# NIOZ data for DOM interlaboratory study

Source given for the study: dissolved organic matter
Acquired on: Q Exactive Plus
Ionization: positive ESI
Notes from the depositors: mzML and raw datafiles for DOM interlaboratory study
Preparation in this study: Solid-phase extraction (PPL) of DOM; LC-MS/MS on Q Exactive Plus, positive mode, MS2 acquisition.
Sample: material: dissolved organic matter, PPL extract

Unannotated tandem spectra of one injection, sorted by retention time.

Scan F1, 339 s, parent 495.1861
'95.0496','0.15'|'203.0703','0.16'|'213.0916','0.14'|'265.1222','0.15'|'297.1127','0.16'|'311.1281','0.18'|'325.1055','0.15'|'325.1442','0.16'|'371.1128','0.16'|'385.1281','0.17'|'399.1461','0.16'|'403.1404','0.22'|'463.1728','0.40'|'495.1910','1.00'

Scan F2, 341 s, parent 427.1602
'127.0398','0.68'|'199.0426','0.91'|'201.0910','0.62'|'217.0535','0.68'|'243.1013','0.72'|'271.0965','0.80'|'275.0919','0.57'|'289.1069','0.61'|'303.1226','0.72'|'317.1020','0.73'|'331.1166','0.85'|'342.9743','0.65'|'349.1275','1.00'|'377.1224','0.86'

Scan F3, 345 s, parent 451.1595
'299.1274','0.08'|'313.1070','0.13'|'327.1224','0.09'|'341.1000','0.08'|'345.1341','0.09'|'355.1170','0.08'|'359.1102','0.08'|'373.1286','0.11'|'391.1384','0.08'|'401.1205','0.08'|'419.1329','0.13'|'419.1811','0.07'|'433.1425','0.08'|'451.1578','1.00'

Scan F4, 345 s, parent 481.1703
'163.0754','0.08'|'239.1066','0.09'|'283.0962','0.11'|'325.1072','0.14'|'343.1175','0.11'|'357.1340','0.12'|'371.1143','0.11'|'389.1208','0.14'|'403.1391','0.11'|'421.1526','0.08'|'431.1346','0.11'|'449.1466','0.17'|'463.1556','0.15'|'481.1673','1.00'

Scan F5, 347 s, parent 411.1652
'109.0653','0.54'|'217.0860','0.52'|'227.1069','0.63'|'241.0862','0.55'|'255.1030','0.57'|'273.1125','0.99'|'287.1274','0.67'|'301.1065','0.64'|'315.1225','0.85'|'319.1208','0.58'|'333.1339','0.76'|'351.1437','0.55'|'379.1409','1.00'|'393.1552','0.52'

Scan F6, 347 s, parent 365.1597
'227.1068','0.28'|'231.1013','0.29'|'241.1222','0.25'|'245.1168','0.29'|'259.0959','0.25'|'273.1125','0.29'|'287.0922','0.27'|'287.1281','0.34'|'301.1439','0.24'|'305.1031','0.26'|'305.1404','0.29'|'333.1368','0.32'|'347.1505','0.30'|'365.1596','1.00'

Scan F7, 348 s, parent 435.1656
'255.1022','0.10'|'269.1180','0.13'|'283.1330','0.10'|'297.1125','0.10'|'311.1277','0.11'|'325.1075','0.10'|'329.1408','0.10'|'343.1196','0.11'|'357.1343','0.14'|'375.1471','0.12'|'385.1295','0.09'|'403.1421','0.18'|'417.1525','0.12'|'435.1649','1.00'

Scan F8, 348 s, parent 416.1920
'215.1072','0.45'|'261.1117','0.52'|'303.1229','0.64'|'307.1176','0.46'|'321.0971','0.45'|'321.1335','0.83'|'339.1443','0.46'|'349.1271','1.00'|'353.1223','0.43'|'353.1596','0.43'|'363.1436','0.49'|'367.1392','0.72'|'381.1568','0.73'|'384.1552','0.45'

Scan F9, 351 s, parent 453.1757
'201.0908','0.11'|'227.1068','0.11'|'255.1010','0.12'|'269.1173','0.19'|'297.1125','0.13'|'315.1242','0.12'|'329.1399','0.11'|'343.1182','0.14'|'357.1338','0.18'|'361.1272','0.11'|'375.1467','0.14'|'403.1402','0.17'|'421.1564','0.14'|'453.1821','1.00'

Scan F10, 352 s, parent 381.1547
'201.0908','0.23'|'215.1064','0.23'|'243.1021','0.28'|'257.1180','0.19'|'261.1112','0.16'|'271.0966','0.19'|'275.1280','0.19'|'285.1122','0.19'|'289.1080','0.17'|'303.1231','0.33'|'321.1346','0.18'|'349.1318','0.19'|'363.1437','0.17'|'381.1529','1.00'

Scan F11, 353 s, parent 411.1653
'201.0921','0.24'|'213.0923','0.30'|'227.1073','0.31'|'231.1003','0.27'|'245.1181','0.29'|'273.1125','0.42'|'287.1282','0.30'|'301.1075','0.33'|'315.1231','0.42'|'319.1188','0.31'|'333.1346','0.38'|'361.1295','0.34'|'379.1404','0.35'|'411.1709','1.00'

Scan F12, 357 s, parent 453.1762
'227.1068','0.15'|'269.1157','0.15'|'297.1124','0.18'|'301.1091','0.17'|'315.1233','0.20'|'329.1389','0.14'|'343.1180','0.18'|'357.1334','0.23'|'361.1302','0.18'|'375.1465','0.23'|'403.1424','0.18'|'421.1556','0.25'|'435.1665','0.18'|'453.1826','1.00'

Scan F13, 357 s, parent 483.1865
'83.0497','0.20'|'255.1017','0.21'|'299.0918','0.20'|'299.1274','0.23'|'313.1081','0.21'|'327.1230','0.25'|'355.1166','0.20'|'359.1125','0.22'|'359.1494','0.20'|'373.1300','0.22'|'387.1444','0.23'|'433.1541','0.24'|'451.1674','0.22'|'483.1844','1.00'

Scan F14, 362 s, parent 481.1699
'175.0753','0.08'|'283.0954','0.09'|'297.1118','0.10'|'329.1004','0.07'|'343.1164','0.08'|'357.1356','0.11'|'371.1107','0.10'|'371.1484','0.08'|'385.1277','0.10'|'403.1376','0.15'|'421.1495','0.08'|'449.1419','0.14'|'463.1556','0.11'|'481.1667','1.00'

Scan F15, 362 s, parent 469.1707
'243.1015','0.48'|'245.1178','0.54'|'271.0966','0.48'|'285.1116','0.47'|'299.1276','0.49'|'313.1074','0.68'|'331.1194','0.66'|'341.1017','0.48'|'345.1337','0.52'|'359.1104','0.59'|'377.1196','0.62'|'391.1405','0.91'|'419.1344','0.54'|'437.1462','1.00'

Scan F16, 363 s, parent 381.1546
'201.0912','0.25'|'215.1065','0.22'|'229.0860','0.22'|'243.1019','0.26'|'261.1127','0.20'|'271.0963','0.21'|'275.1281','0.24'|'285.1121','0.22'|'289.1078','0.21'|'303.1233','0.33'|'321.1342','0.22'|'331.1183','0.19'|'349.1319','0.31'|'381.1531','1.00'

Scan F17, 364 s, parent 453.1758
'227.1079','0.17'|'241.0858','0.15'|'255.1017','0.17'|'283.0969','0.18'|'297.1120','0.16'|'315.1233','0.18'|'357.1330','0.16'|'361.1271','0.14'|'375.1469','0.21'|'393.1612','0.14'|'403.1371','0.16'|'421.1570','0.23'|'435.1671','0.15'|'453.1825','1.00'

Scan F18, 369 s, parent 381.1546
'201.0910','0.22'|'215.1071','0.23'|'229.1223','0.23'|'243.1018','0.32'|'257.1174','0.28'|'261.1112','0.24'|'275.1281','0.22'|'285.1119','0.20'|'289.1076','0.20'|'303.1231','0.31'|'321.1342','0.22'|'349.1308','0.28'|'363.1427','0.21'|'381.1525','1.00'

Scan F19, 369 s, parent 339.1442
'159.0805','0.16'|'173.0962','0.20'|'187.0754','0.15'|'201.0909','0.19'|'205.0855','0.15'|'215.1069','0.16'|'219.1009','0.21'|'229.0865','0.16'|'233.1168','0.18'|'247.0955','0.18'|'261.1115','0.25'|'279.1247','0.16'|'307.1191','0.19'|'339.1420','1.00'

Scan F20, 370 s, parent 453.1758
'227.1077','0.14'|'255.1020','0.14'|'269.1176','0.13'|'297.1122','0.16'|'301.1078','0.18'|'315.1228','0.23'|'343.1175','0.19'|'357.1339','0.17'|'361.1291','0.16'|'375.1459','0.21'|'403.1357','0.16'|'421.1530','0.23'|'435.1667','0.16'|'453.1811','1.00'

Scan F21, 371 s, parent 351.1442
'173.0961','0.19'|'185.0962','0.19'|'189.0912','0.20'|'203.1068','0.22'|'213.0909','0.25'|'217.0865','0.19'|'227.1065','0.24'|'231.1013','0.34'|'245.1164','0.33'|'259.0955','0.28'|'273.1121','0.34'|'291.1239','0.35'|'319.1199','0.28'|'351.1423','1.00'

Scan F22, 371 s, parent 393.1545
'213.0916','0.09'|'227.1067','0.11'|'241.0865','0.09'|'241.1222','0.10'|'255.1024','0.10'|'269.1168','0.10'|'273.1122','0.10'|'287.1271','0.12'|'301.1073','0.09'|'315.1227','0.13'|'333.1338','0.15'|'361.1286','0.12'|'375.1418','0.10'|'393.1524','1.00'

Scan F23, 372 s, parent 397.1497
'213.0912','0.18'|'217.0862','0.23'|'227.1063','0.19'|'231.1022','0.23'|'245.0804','0.19'|'245.1170','0.18'|'259.0966','0.28'|'273.1125','0.21'|'287.0918','0.25'|'305.1031','0.19'|'319.1185','0.27'|'337.1302','0.19'|'365.1236','0.22'|'397.1446','1.00'

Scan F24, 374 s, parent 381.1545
'137.0461','0.18'|'215.1067','0.23'|'229.0858','0.17'|'243.1020','0.29'|'257.1178','0.19'|'261.1114','0.18'|'271.0968','0.19'|'275.1263','0.17'|'289.1078','0.23'|'303.1233','0.29'|'321.1344','0.21'|'331.1177','0.21'|'349.1295','0.26'|'381.1527','1.00'

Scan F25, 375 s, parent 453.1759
'227.1069','0.12'|'255.1016','0.15'|'269.1170','0.14'|'287.1275','0.13'|'297.1122','0.16'|'301.1074','0.13'|'315.1228','0.16'|'343.1179','0.16'|'361.1295','0.15'|'375.1444','0.21'|'393.1608','0.13'|'403.1344','0.15'|'421.1508','0.17'|'453.1808','1.00'

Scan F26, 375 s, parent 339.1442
'159.0805','0.24'|'173.0964','0.34'|'187.0755','0.24'|'201.0913','0.48'|'205.0860','0.29'|'215.1067','0.29'|'219.1006','0.42'|'229.0864','0.31'|'233.1170','0.47'|'247.0951','0.41'|'261.1121','0.47'|'279.1241','0.38'|'307.1194','0.37'|'339.1401','1.00'

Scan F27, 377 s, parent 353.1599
'173.0965','0.38'|'187.0755','0.32'|'201.0914','0.37'|'215.1068','0.46'|'219.1012','0.34'|'229.1223','0.32'|'247.0948','0.32'|'257.1169','0.34'|'261.1111','0.39'|'275.1277','0.45'|'293.1388','0.34'|'321.1348','0.38'|'335.1495','0.31'|'353.1575','1.00'

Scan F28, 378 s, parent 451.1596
'257.1176','0.07'|'285.1104','0.08'|'299.1251','0.09'|'313.1055','0.09'|'327.1202','0.08'|'341.1000','0.08'|'359.1123','0.08'|'373.1247','0.11'|'373.1716','0.08'|'391.1382','0.07'|'401.1568','0.07'|'419.1247','0.10'|'433.1390','0.07'|'451.1533','1.00'

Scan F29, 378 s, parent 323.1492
'189.0915','0.37'|'203.0705','0.38'|'203.1067','0.45'|'217.0858','0.42'|'217.1222','0.38'|'231.1010','0.40'|'245.1169','0.49'|'259.0601','0.49'|'263.0917','0.34'|'263.1284','0.38'|'277.0707','0.46'|'291.0871','0.48'|'291.1237','0.36'|'323.1477','1.00'

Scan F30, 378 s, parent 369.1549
'189.0912','0.20'|'203.1075','0.22'|'213.0921','0.18'|'217.0865','0.24'|'231.1014','0.35'|'245.1171','0.20'|'249.1109','0.19'|'259.0966','0.25'|'263.1277','0.16'|'273.1124','0.21'|'277.1069','0.18'|'291.1227','0.28'|'319.1176','0.24'|'369.1527','1.00'

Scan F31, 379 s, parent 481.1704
'255.1022','0.08'|'269.1177','0.08'|'283.0962','0.08'|'283.1322','0.08'|'285.1122','0.08'|'297.1119','0.10'|'315.1238','0.10'|'325.1071','0.08'|'343.1171','0.09'|'389.1243','0.07'|'403.1354','0.13'|'449.1401','0.15'|'463.1495','0.09'|'481.1687','1.00'

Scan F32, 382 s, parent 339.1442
'159.0806','0.22'|'173.0962','0.23'|'187.0758','0.22'|'201.0915','0.32'|'205.0864','0.23'|'219.1013','0.33'|'229.0866','0.20'|'233.1171','0.29'|'243.1018','0.21'|'247.0959','0.31'|'261.1116','0.31'|'279.1236','0.25'|'307.1187','0.22'|'339.1420','1.00'

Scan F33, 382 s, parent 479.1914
'95.0496','0.18'|'227.1068','0.16'|'267.1029','0.18'|'295.1326','0.16'|'313.1073','0.18'|'313.1432','0.17'|'341.1379','0.25'|'373.1256','0.17'|'387.1448','0.16'|'401.1659','0.19'|'447.1236','0.16'|'447.1764','0.28'|'461.1868','0.24'|'479.1960','1.00'

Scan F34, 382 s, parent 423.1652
'81.0341','0.16'|'141.0547','0.14'|'243.1010','0.16'|'257.1174','0.20'|'285.1127','0.17'|'299.1280','0.17'|'313.1067','0.17'|'317.1394','0.15'|'331.1179','0.18'|'345.1335','0.23'|'363.1451','0.16'|'373.1263','0.16'|'391.1395','0.18'|'423.1635','1.00'

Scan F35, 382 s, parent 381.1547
'173.0961','0.21'|'201.0908','0.22'|'215.1067','0.25'|'229.0864','0.22'|'243.1014','0.26'|'257.1176','0.29'|'271.0966','0.20'|'285.1118','0.20'|'289.1077','0.23'|'303.1228','0.31'|'321.1336','0.22'|'349.1339','0.22'|'363.1428','0.22'|'381.1527','1.00'

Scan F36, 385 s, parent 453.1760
'227.1068','0.16'|'255.1008','0.21'|'269.1173','0.21'|'283.0957','0.18'|'311.1278','0.16'|'315.1229','0.28'|'333.1339','0.17'|'343.1174','0.18'|'361.1268','0.17'|'375.1448','0.22'|'403.1353','0.17'|'421.1539','0.22'|'435.1638','0.15'|'453.1801','1.00'

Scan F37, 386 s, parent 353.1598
'173.0964','0.36'|'187.1120','0.32'|'201.0914','0.35'|'205.0860','0.31'|'215.0708','0.31'|'215.1068','0.44'|'219.1017','0.31'|'233.1164','0.33'|'243.1020','0.35'|'261.1115','0.46'|'275.1280','0.44'|'303.1235','0.36'|'321.1346','0.32'|'353.1581','1.00'

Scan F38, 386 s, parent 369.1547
'189.0911','0.53'|'203.1071','0.54'|'213.0914','0.46'|'217.0867','0.55'|'231.1021','0.84'|'235.0948','0.37'|'245.1172','0.48'|'249.1109','0.44'|'259.0968','0.56'|'273.1115','0.40'|'277.1071','0.45'|'291.1220','0.63'|'319.1176','0.58'|'369.1530','1.00'

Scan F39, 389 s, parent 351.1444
'185.0963','0.21'|'203.1070','0.18'|'213.0912','0.23'|'217.0858','0.21'|'227.1070','0.17'|'231.1015','0.30'|'241.0860','0.17'|'245.1173','0.31'|'259.0960','0.24'|'273.1123','0.30'|'291.1233','0.31'|'301.1071','0.17'|'319.1186','0.21'|'351.1424','1.00'

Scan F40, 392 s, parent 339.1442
'159.0803','0.23'|'173.0962','0.28'|'187.0756','0.23'|'201.0910','0.37'|'205.0857','0.22'|'215.1063','0.23'|'219.1008','0.34'|'229.0859','0.25'|'233.1168','0.29'|'247.0954','0.31'|'261.1115','0.31'|'279.1236','0.34'|'307.1181','0.27'|'339.1418','1.00'

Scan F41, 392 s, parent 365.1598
'199.1119','0.24'|'203.1068','0.23'|'213.0914','0.23'|'217.1226','0.24'|'227.1065','0.32'|'231.1013','0.23'|'245.1171','0.33'|'259.0963','0.25'|'259.1325','0.30'|'273.1124','0.29'|'287.1280','0.37'|'305.1385','0.33'|'333.1350','0.31'|'365.1583','1.00'

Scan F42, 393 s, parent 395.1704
'215.1067','0.30'|'229.1221','0.28'|'243.1018','0.22'|'257.0816','0.20'|'257.1168','0.36'|'271.1334','0.23'|'285.1118','0.26'|'289.1068','0.23'|'303.1229','0.26'|'317.1386','0.37'|'335.1486','0.21'|'345.1332','0.24'|'363.1478','0.21'|'395.1688','1.00'

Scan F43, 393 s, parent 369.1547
'175.0754','0.43'|'189.0908','0.47'|'203.1066','0.48'|'217.0861','0.58'|'231.1015','0.70'|'245.1168','0.54'|'249.1107','0.49'|'259.0968','0.62'|'273.1120','0.52'|'277.1076','0.51'|'291.1232','0.51'|'319.1178','0.50'|'337.1305','0.43'|'369.1508','1.00'

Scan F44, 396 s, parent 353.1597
'173.0962','0.31'|'187.1120','0.27'|'201.0915','0.31'|'215.1068','0.43'|'219.1016','0.30'|'233.1172','0.31'|'243.1016','0.28'|'247.0962','0.28'|'247.1323','0.27'|'261.1114','0.35'|'275.1276','0.50'|'303.1224','0.29'|'321.1356','0.26'|'353.1579','1.00'

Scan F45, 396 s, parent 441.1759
'173.0958','0.35'|'201.0910','0.36'|'215.1070','0.36'|'243.1024','0.42'|'257.1168','0.48'|'271.0964','0.49'|'285.1119','0.58'|'303.1235','0.39'|'331.1183','0.58'|'349.1295','0.36'|'363.1453','0.56'|'391.1379','0.39'|'409.1528','0.38'|'441.1815','1.00'

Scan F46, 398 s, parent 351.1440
'185.0966','0.16'|'187.1124','0.16'|'203.1065','0.19'|'213.0912','0.25'|'217.0861','0.16'|'217.1221','0.19'|'231.1015','0.30'|'245.1170','0.26'|'259.0966','0.25'|'273.1122','0.30'|'291.1234','0.27'|'305.1385','0.16'|'319.1188','0.26'|'351.1423','1.00'

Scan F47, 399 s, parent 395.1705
'229.0856','0.31'|'239.1075','0.27'|'243.1010','0.29'|'257.1169','0.37'|'271.1328','0.34'|'275.1281','0.28'|'285.1125','0.26'|'289.1436','0.27'|'299.1277','0.30'|'303.1231','0.30'|'317.1389','0.39'|'345.1341','0.31'|'363.1457','0.32'|'395.1688','1.00'

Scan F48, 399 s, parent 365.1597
'199.1119','0.19'|'213.0913','0.22'|'227.1067','0.28'|'231.1016','0.21'|'241.1220','0.19'|'245.1171','0.28'|'259.0963','0.19'|'259.1327','0.25'|'273.1124','0.24'|'287.1277','0.35'|'305.1387','0.24'|'333.1348','0.23'|'347.1488','0.20'|'365.1582','1.00'

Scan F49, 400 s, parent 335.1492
'187.0757','0.19'|'187.1116','0.20'|'201.0910','0.28'|'215.1067','0.39'|'229.0861','0.22'|'229.1222','0.32'|'243.1016','0.26'|'257.1168','0.29'|'275.0918','0.22'|'275.1281','0.36'|'289.1435','0.21'|'303.1239','0.24'|'317.1382','0.22'|'335.1478','1.00'

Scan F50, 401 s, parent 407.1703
'227.1074','0.14'|'241.1224','0.15'|'255.1012','0.12'|'269.1171','0.14'|'283.1326','0.12'|'287.1280','0.14'|'297.1123','0.12'|'301.1435','0.12'|'315.1232','0.17'|'329.1384','0.19'|'347.1507','0.12'|'375.1456','0.15'|'389.1596','0.13'|'407.1685','1.00'

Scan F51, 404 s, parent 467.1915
'227.1070','0.25'|'269.1180','0.25'|'297.1123','0.30'|'311.1273','0.26'|'315.1236','0.25'|'329.1396','0.26'|'343.1174','0.23'|'357.1338','0.37'|'371.1491','0.37'|'375.1500','0.28'|'389.1622','0.34'|'417.1591','0.25'|'435.1721','0.41'|'467.1982','1.00'

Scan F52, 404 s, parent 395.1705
'215.1065','0.27'|'229.0853','0.22'|'229.1216','0.28'|'243.1019','0.30'|'257.1172','0.36'|'275.1281','0.22'|'285.1122','0.26'|'289.1438','0.22'|'303.1243','0.37'|'317.1384','0.34'|'345.1331','0.25'|'363.1490','0.41'|'377.1593','0.24'|'395.1688','1.00'

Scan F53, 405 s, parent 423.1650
'239.1078','0.10'|'257.1170','0.14'|'267.1025','0.10'|'271.0964','0.10'|'285.1122','0.14'|'299.1278','0.11'|'303.1230','0.10'|'317.1386','0.10'|'331.1181','0.12'|'345.1335','0.17'|'363.1437','0.13'|'373.1273','0.10'|'391.1389','0.13'|'423.1626','1.00'

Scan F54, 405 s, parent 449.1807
'109.0651','0.59'|'143.1182','0.82'|'283.1329','0.79'|'297.1120','0.63'|'311.1277','0.93'|'325.1460','0.66'|'329.1404','0.63'|'343.1541','0.68'|'353.1409','0.61'|'357.1347','0.78'|'371.1502','1.00'|'389.1610','0.91'|'417.1574','0.96'|'431.1711','0.68'

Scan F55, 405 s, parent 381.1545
'173.0963','0.20'|'215.1066','0.30'|'229.0859','0.22'|'243.1020','0.32'|'257.1175','0.22'|'261.1116','0.30'|'271.0968','0.25'|'275.1286','0.20'|'275.1633','0.20'|'289.1068','0.28'|'303.1227','0.33'|'321.1336','0.24'|'349.1284','0.28'|'381.1522','1.00'

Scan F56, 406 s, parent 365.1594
'199.1121','0.21'|'213.0915','0.24'|'227.1067','0.26'|'231.1013','0.21'|'241.1223','0.22'|'245.1169','0.30'|'259.1326','0.25'|'273.1121','0.29'|'287.1274','0.32'|'305.1382','0.28'|'315.1222','0.19'|'333.1342','0.21'|'347.1487','0.20'|'365.1574','1.00'

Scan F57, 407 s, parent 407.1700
'227.1062','0.15'|'241.1226','0.14'|'255.1015','0.12'|'269.1167','0.18'|'283.1333','0.12'|'287.1276','0.17'|'297.1118','0.16'|'301.1435','0.14'|'315.1225','0.15'|'329.1378','0.17'|'347.1495','0.16'|'375.1436','0.16'|'389.1577','0.11'|'407.1682','1.00'

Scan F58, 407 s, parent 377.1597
'215.1073','0.18'|'225.0909','0.16'|'229.1222','0.20'|'239.1068','0.20'|'243.1014','0.25'|'257.1172','0.30'|'271.1329','0.24'|'285.1122','0.23'|'299.1274','0.26'|'317.1386','0.28'|'331.1535','0.17'|'345.1342','0.22'|'359.1488','0.33'|'377.1579','1.00'

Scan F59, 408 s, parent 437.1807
'271.1312','0.68'|'281.1170','0.66'|'285.1118','0.72'|'299.1277','0.96'|'313.1437','0.63'|'327.1225','0.88'|'331.1192','0.63'|'341.1376','0.70'|'345.1331','0.83'|'359.1491','0.72'|'377.1630','0.78'|'387.1431','0.75'|'405.1620','1.00'|'419.1697','0.79'

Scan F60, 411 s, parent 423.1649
'103.0393','0.16'|'257.1173','0.10'|'271.0959','0.14'|'285.1114','0.15'|'299.1273','0.12'|'303.1223','0.15'|'327.1222','0.11'|'331.1174','0.17'|'345.1325','0.14'|'363.1437','0.12'|'373.1262','0.12'|'391.1362','0.13'|'405.1492','0.10'|'423.1618','1.00'

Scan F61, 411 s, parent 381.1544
'173.0964','0.17'|'201.0914','0.23'|'215.1068','0.23'|'229.0862','0.18'|'229.1218','0.17'|'243.1019','0.31'|'261.1108','0.23'|'271.0956','0.21'|'275.1273','0.21'|'289.1067','0.27'|'303.1222','0.29'|'321.1335','0.19'|'349.1270','0.23'|'381.1513','1.00'

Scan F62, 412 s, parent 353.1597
'173.0965','0.44'|'187.0760','0.32'|'187.1117','0.37'|'201.0914','0.37'|'215.1066','0.47'|'229.1224','0.29'|'233.0801','0.31'|'233.1165','0.43'|'243.1017','0.37'|'261.1114','0.47'|'275.1278','0.49'|'293.1397','0.36'|'321.1346','0.40'|'353.1580','1.00'

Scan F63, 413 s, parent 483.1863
'109.0652','0.15'|'153.0544','0.12'|'231.1017','0.12'|'259.0964','0.12'|'285.1129','0.14'|'299.1276','0.12'|'303.1235','0.13'|'313.1066','0.13'|'345.1332','0.15'|'355.1181','0.11'|'373.1283','0.12'|'405.1552','0.16'|'451.1578','0.15'|'483.1835','1.00'

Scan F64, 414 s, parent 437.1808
'243.1021','0.51'|'271.0969','0.50'|'281.1172','0.55'|'285.1118','0.65'|'299.1279','1.00'|'313.1436','0.58'|'317.1386','0.66'|'327.1228','0.84'|'331.1544','0.52'|'345.1331','0.82'|'359.1494','0.93'|'377.1628','0.60'|'387.1411','0.56'|'405.1576','0.81'

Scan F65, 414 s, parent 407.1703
'227.1071','0.15'|'241.1224','0.16'|'255.1020','0.14'|'269.1166','0.16'|'283.1326','0.12'|'287.1274','0.18'|'301.1431','0.14'|'311.1271','0.12'|'315.1227','0.19'|'329.1380','0.22'|'347.1497','0.15'|'357.1325','0.12'|'375.1436','0.21'|'407.1680','1.00'

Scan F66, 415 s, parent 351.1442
'157.1013','0.21'|'185.0963','0.23'|'203.1069','0.22'|'213.0915','0.28'|'217.0867','0.21'|'217.1218','0.20'|'231.1013','0.35'|'245.1167','0.36'|'259.0960','0.29'|'273.1123','0.38'|'273.1480','0.21'|'291.1228','0.33'|'319.1176','0.26'|'351.1420','1.00'

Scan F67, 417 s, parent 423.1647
'239.1075','0.10'|'243.1021','0.11'|'257.1176','0.10'|'271.0968','0.09'|'285.1115','0.14'|'299.1275','0.11'|'303.1225','0.10'|'313.1065','0.11'|'317.1380','0.09'|'327.1215','0.09'|'345.1341','0.10'|'363.1426','0.11'|'391.1359','0.16'|'423.1621','1.00'

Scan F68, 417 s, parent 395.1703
'215.1063','0.34'|'229.1229','0.27'|'243.1012','0.31'|'257.1176','0.37'|'271.1329','0.27'|'285.1121','0.33'|'299.1278','0.29'|'303.1228','0.34'|'317.1383','0.44'|'335.1489','0.31'|'345.1333','0.32'|'363.1463','0.29'|'377.1597','0.28'|'395.1688','1.00'

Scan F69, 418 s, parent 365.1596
'199.1121','0.08'|'217.1219','0.08'|'227.1067','0.11'|'231.1004','0.08'|'241.1221','0.08'|'245.1172','0.12'|'259.0954','0.07'|'259.1327','0.11'|'273.1155','0.12'|'287.1280','0.14'|'305.1396','0.14'|'315.1235','0.07'|'333.1344','0.10'|'365.1581','1.00'

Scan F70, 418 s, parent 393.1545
'213.0916','0.12'|'227.1069','0.18'|'241.1222','0.14'|'245.1169','0.11'|'255.1001','0.15'|'269.1160','0.13'|'273.1107','0.16'|'287.1259','0.13'|'301.1057','0.13'|'315.1212','0.14'|'315.1574','0.12'|'333.1317','0.15'|'361.1264','0.16'|'393.1500','1.00'

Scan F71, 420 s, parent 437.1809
'227.1076','0.53'|'229.1219','0.43'|'239.1073','0.46'|'271.0955','0.61'|'281.1168','0.46'|'285.1120','0.62'|'299.1277','0.96'|'317.1385','0.50'|'327.1225','1.00'|'345.1329','0.84'|'359.1489','0.80'|'387.1432','0.67'|'405.1585','0.68'|'419.1664','0.57'

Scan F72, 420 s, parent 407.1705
'227.1067','0.11'|'241.1228','0.15'|'255.1015','0.15'|'269.1170','0.19'|'283.1320','0.11'|'287.1273','0.16'|'301.1432','0.14'|'315.1225','0.13'|'329.1382','0.20'|'347.1492','0.16'|'357.1326','0.12'|'375.1385','0.18'|'389.1553','0.11'|'407.1676','1.00'

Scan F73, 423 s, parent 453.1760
'215.1066','0.09'|'255.1024','0.13'|'269.1170','0.11'|'283.0967','0.14'|'297.1123','0.09'|'301.1069','0.10'|'315.1228','0.14'|'329.1387','0.12'|'343.1179','0.10'|'361.1270','0.12'|'375.1407','0.10'|'393.1558','0.10'|'421.1463','0.12'|'453.1731','1.00'

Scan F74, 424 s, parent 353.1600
'173.0962','0.20'|'187.1121','0.19'|'201.0905','0.20'|'215.1067','0.31'|'219.1011','0.17'|'233.0806','0.19'|'233.1165','0.23'|'243.1024','0.26'|'261.1114','0.31'|'275.1282','0.29'|'293.1397','0.22'|'303.1228','0.17'|'321.1341','0.27'|'353.1580','1.00'

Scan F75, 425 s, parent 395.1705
'201.0910','0.20'|'215.1068','0.26'|'229.1224','0.26'|'243.1013','0.29'|'257.1173','0.33'|'271.1318','0.22'|'275.1277','0.22'|'285.1118','0.27'|'299.1280','0.21'|'303.1227','0.28'|'317.1385','0.39'|'335.1489','0.24'|'363.1432','0.28'|'395.1678','1.00'

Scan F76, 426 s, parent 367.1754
'201.0907','0.51'|'215.1067','0.55'|'229.0866','0.50'|'229.1225','0.55'|'247.0957','0.52'|'257.1171','0.40'|'261.1113','0.42'|'275.1276','0.46'|'289.1071','0.44'|'289.1431','0.56'|'307.1182','0.45'|'307.1546','0.43'|'317.1384','0.46'|'367.1740','1.00'

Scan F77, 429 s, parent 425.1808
'59.0499','0.78'|'215.1064','0.58'|'227.1069','0.76'|'241.1235','0.66'|'255.1023','0.67'|'273.1126','0.82'|'287.1277','1.00'|'301.1075','0.62'|'315.1229','0.92'|'329.1386','0.63'|'333.1338','0.78'|'347.1490','0.85'|'375.1442','0.60'|'393.1570','0.75'

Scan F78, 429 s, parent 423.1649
'225.0919','0.10'|'243.1011','0.12'|'257.1172','0.11'|'271.0957','0.11'|'285.1111','0.16'|'299.1273','0.10'|'303.1222','0.10'|'313.1060','0.11'|'327.1529','0.09'|'331.1166','0.16'|'345.1335','0.12'|'363.1437','0.12'|'391.1350','0.15'|'423.1609','1.00'

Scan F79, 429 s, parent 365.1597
'185.0960','0.18'|'199.1120','0.20'|'213.0910','0.19'|'227.1064','0.24'|'231.1018','0.23'|'241.1225','0.20'|'245.1171','0.32'|'259.1322','0.24'|'273.1122','0.26'|'287.1273','0.33'|'305.1384','0.29'|'333.1337','0.25'|'347.1477','0.22'|'365.1574','1.00'

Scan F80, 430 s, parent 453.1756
'227.1065','0.11'|'255.1000','0.11'|'269.1175','0.11'|'273.1126','0.12'|'283.0992','0.13'|'297.1118','0.10'|'315.1239','0.13'|'329.1393','0.11'|'343.1227','0.11'|'343.1512','0.12'|'361.1249','0.15'|'375.1418','0.11'|'421.1461','0.17'|'453.1736','1.00'

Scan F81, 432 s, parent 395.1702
'215.1068','0.25'|'229.1218','0.27'|'243.1018','0.30'|'257.1174','0.35'|'271.1331','0.25'|'275.1281','0.24'|'285.1123','0.23'|'299.1284','0.22'|'303.1233','0.27'|'317.1382','0.37'|'335.1500','0.24'|'345.1338','0.21'|'363.1439','0.28'|'395.1687','1.00'

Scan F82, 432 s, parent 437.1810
'257.1172','0.12'|'267.1018','0.12'|'285.1122','0.14'|'299.1283','0.17'|'313.1070','0.14'|'313.1435','0.15'|'317.1385','0.13'|'327.1231','0.16'|'345.1330','0.21'|'359.1496','0.17'|'377.1610','0.13'|'387.1431','0.13'|'405.1539','0.13'|'437.1852','1.00'

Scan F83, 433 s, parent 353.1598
'173.0964','0.20'|'187.1120','0.20'|'201.0911','0.23'|'215.1069','0.30'|'219.1011','0.21'|'233.1163','0.27'|'243.1023','0.19'|'247.0942','0.17'|'261.1113','0.26'|'275.1280','0.28'|'293.1396','0.21'|'303.1228','0.17'|'321.1342','0.19'|'353.1582','1.00'

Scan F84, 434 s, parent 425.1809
'227.1073','0.25'|'231.1016','0.22'|'255.1013','0.27'|'259.0959','0.26'|'273.1119','0.32'|'287.1274','0.29'|'315.1226','0.39'|'329.1380','0.24'|'333.1342','0.28'|'347.1491','0.30'|'351.1469','0.23'|'375.1432','0.24'|'393.1558','0.23'|'425.1854','1.00'

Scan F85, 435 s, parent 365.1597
'185.0963','0.18'|'199.1123','0.17'|'213.0909','0.21'|'217.0864','0.18'|'227.1073','0.25'|'231.1012','0.23'|'241.1226','0.17'|'245.1171','0.35'|'259.1326','0.19'|'273.1123','0.26'|'287.1279','0.29'|'305.1390','0.22'|'333.1336','0.28'|'365.1577','1.00'

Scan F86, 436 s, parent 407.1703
'227.1077','0.16'|'241.1225','0.15'|'255.1015','0.11'|'269.1175','0.17'|'283.1331','0.12'|'287.1279','0.13'|'297.1118','0.10'|'301.1434','0.16'|'315.1229','0.16'|'329.1382','0.23'|'347.1495','0.14'|'375.1426','0.16'|'389.1566','0.14'|'407.1678','1.00'

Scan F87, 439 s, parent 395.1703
'215.1063','0.16'|'229.1220','0.15'|'243.1010','0.17'|'257.1171','0.16'|'271.1328','0.15'|'275.1280','0.18'|'285.1120','0.19'|'289.1436','0.15'|'299.1280','0.15'|'303.1230','0.17'|'317.1387','0.18'|'335.1494','0.15'|'363.1452','0.20'|'395.1679','1.00'

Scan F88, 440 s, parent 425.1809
'213.0921','0.25'|'227.1067','0.27'|'245.1168','0.30'|'255.1012','0.28'|'259.1324','0.25'|'269.1173','0.30'|'273.1126','0.32'|'287.1278','0.36'|'301.1435','0.25'|'315.1229','0.46'|'333.1341','0.31'|'347.1488','0.34'|'393.1535','0.29'|'425.1869','1.00'

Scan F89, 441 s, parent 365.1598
'185.0965','0.17'|'199.1116','0.20'|'213.0914','0.19'|'217.1217','0.16'|'227.1070','0.23'|'231.1014','0.17'|'241.1227','0.15'|'245.1171','0.25'|'259.1322','0.22'|'273.1123','0.27'|'287.1277','0.24'|'305.1389','0.25'|'333.1335','0.24'|'365.1578','1.00'

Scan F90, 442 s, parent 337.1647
'189.0913','0.33'|'199.1119','0.28'|'203.1068','0.33'|'217.0859','0.44'|'217.1216','0.39'|'231.1017','0.35'|'231.1376','0.30'|'245.0804','0.28'|'245.1169','0.38'|'259.1326','0.40'|'277.1079','0.28'|'277.1438','0.28'|'305.1391','0.30'|'337.1631','1.00'

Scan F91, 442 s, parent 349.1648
'201.0910','0.21'|'211.1115','0.21'|'215.1068','0.25'|'229.0860','0.21'|'229.1220','0.27'|'243.1015','0.22'|'243.1380','0.23'|'257.1173','0.27'|'271.1327','0.34'|'289.1075','0.22'|'289.1438','0.31'|'317.1392','0.20'|'331.1541','0.18'|'349.1631','1.00'
